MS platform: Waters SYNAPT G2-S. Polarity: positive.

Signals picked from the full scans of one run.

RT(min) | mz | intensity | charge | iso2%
6.91 | 291.0827 | 2.3e3 | - | -
6.91 | 763.2154 | 1.9e3 | - | -
6.91 | 323.1953 | 1.8e3 | - | -
6.91 | 351.0961 | 1.3e3 | - | -
6.91 | 429.0865 | 1.3e3 | - | -
6.91 | 231.0833 | 1.1e3 | - | -
6.91 | 357.0672 | 9.8e2 | - | -
6.91 | 177.1120 | 9.5e2 | - | -
6.91 | 170.1372 | 8.8e2 | - | -
6.91 | 206.1180 | 8.3e2 | - | -
6.91 | 125.1084 | 8.2e2 | - | -
6.91 | 503.1046 | 7.7e2 | - | -
6.97 | 134.1175 | 6.1e3 | - | -
6.97 | 779.1465 | 3.1e3 | - | -
6.97 | 224.1278 | 2.9e3 | 1 | -
6.97 | 121.0398 | 2.1e3 | - | -
6.97 | 252.1695 | 1.8e3 | - | -
6.97 | 111.0919 | 1.5e3 | - | -
6.97 | 204.1137 | 1.0e3 | - | -
6.97 | 282.0516 | 7.9e2 | - | -
6.97 | 253.1893 | 7.6e2 | - | -
7.05 | 178.1436 | 2.7e3 | - | -
7.05 | 194.1173 | 2.1e3 | - | -
7.05 | 139.0505 | 1.8e3 | - | -
7.05 | 170.1293 | 1.7e3 | - | -
7.05 | 309.2160 | 1.6e3 | - | -
7.05 | 351.0985 | 1.4e3 | - | -
7.05 | 457.2681 | 1.2e3 | - | -
7.05 | 173.0782 | 1.2e3 | - | -
7.05 | 127.0729 | 1.1e3 | - | -
7.05 | 322.2105 | 1.1e3 | - | -
7.05 | 129.1022 | 1.0e3 | - | -
7.05 | 750.5121 | 9.3e2 | - | -
7.05 | 271.1997 | 9.2e2 | - | -
7.05 | 166.0861 | 8.1e2 | - | -
7.11 | 375.2129 | 8.0e3 | - | -
7.11 | 429.2376 | 1.9e3 | - | -
7.11 | 150.1122 | 1.5e3 | - | -
7.11 | 705.1290 | 1.4e3 | - | -
7.11 | 261.1302 | 1.4e3 | - | -
7.11 | 176.1284 | 1.4e3 | - | -
7.11 | 144.1022 | 1.1e3 | - | -
7.11 | 225.1598 | 1.0e3 | - | -
7.11 | 439.1922 | 9.0e2 | - | -
7.11 | 166.1068 | 8.8e2 | - | -
7.11 | 266.9997 | 7.8e2 | - | -
7.19 | 359.2393 | 3.3e3 | - | -
7.19 | 780.1468 | 2.7e3 | - | -
7.19 | 104.1071 | 1.8e3 | - | -
7.24 | 477.2959 | 1.2e3 | - | -
7.24 | 377.2139 | 9.6e2 | - | -
7.30 | 118.0864 | 1.4e4 | 1 | -
7.38 | 160.9013 | 2.8e3 | - | -
7.38 | 725.2237 | 1.5e3 | 1 | 54
7.44 | 802.2420 | 3.6e3 | - | -
7.44 | 142.0350 | 1.4e3 | - | -
7.52 | 178.8733 | 9.4e2 | - | -
7.58 | 181.0335 | 3.0e3 | - | -
7.58 | 162.0089 | 1.0e3 | - | -
7.58 | 395.3096 | 8.2e2 | - | -
7.66 | 799.2436 | 1.1e4 | 1 | 65
7.66 | 195.0360 | 1.1e4 | 1 | -
7.66 | 179.0352 | 7.3e3 | - | -
7.66 | 116.9682 | 3.2e3 | - | -
7.66 | 269.9653 | 1.6e3 | - | -
7.66 | 222.1700 | 1.5e3 | - | -
7.66 | 726.2288 | 1.1e3 | 1 | -
7.72 | 178.1437 | 4.7e3 | 1 | -
7.72 | 803.2417 | 1.9e3 | 1 | 18
7.72 | 267.9673 | 1.8e3 | - | -
7.72 | 752.2348 | 7.7e2 | - | -
7.77 | 120.9822 | 3.2e3 | - | -
7.77 | 122.9805 | 1.7e3 | - | -
7.85 | 688.2068 | 7.7e2 | - | -
7.91 | 176.8752 | 3.2e3 | - | -
7.91 | 144.9275 | 1.1e3 | - | -
8.05 | 134.1176 | 7.5e3 | - | -
8.05 | 101.0086 | 1.2e3 | - | -
8.13 | 140.0021 | 3.8e3 | - | -
8.13 | 256.9640 | 3.3e3 | - | -
8.13 | 164.1276 | 1.3e3 | - | -
8.13 | 321.1319 | 9.6e2 | - | -
8.13 | 200.9893 | 7.7e2 | - | -
8.19 | 124.0245 | 7.1e3 | - | -
8.19 | 125.0257 | 1.3e3 | - | -
8.19 | 158.9965 | 9.4e2 | - | -
8.24 | 240.9864 | 1.6e3 | - | -
8.24 | 126.0221 | 1.2e3 | - | -
8.24 | 781.1523 | 1.0e3 | - | -
8.24 | 143.0191 | 8.2e2 | - | -
8.24 | 135.1201 | 7.7e2 | - | -
8.24 | 483.2174 | 7.6e2 | - | -
8.24 | 231.0832 | 7.5e2 | - | -
8.32 | 837.2366 | 1.4e3 | - | -
8.32 | 802.2509 | 7.6e2 | - | -
8.38 | 121.0398 | 2.0e3 | - | -
8.38 | 125.1110 | 1.3e3 | - | -
8.38 | 271.2004 | 1.1e3 | - | -
8.38 | 126.1281 | 9.4e2 | - | -
8.46 | 139.0503 | 2.9e3 | - | -
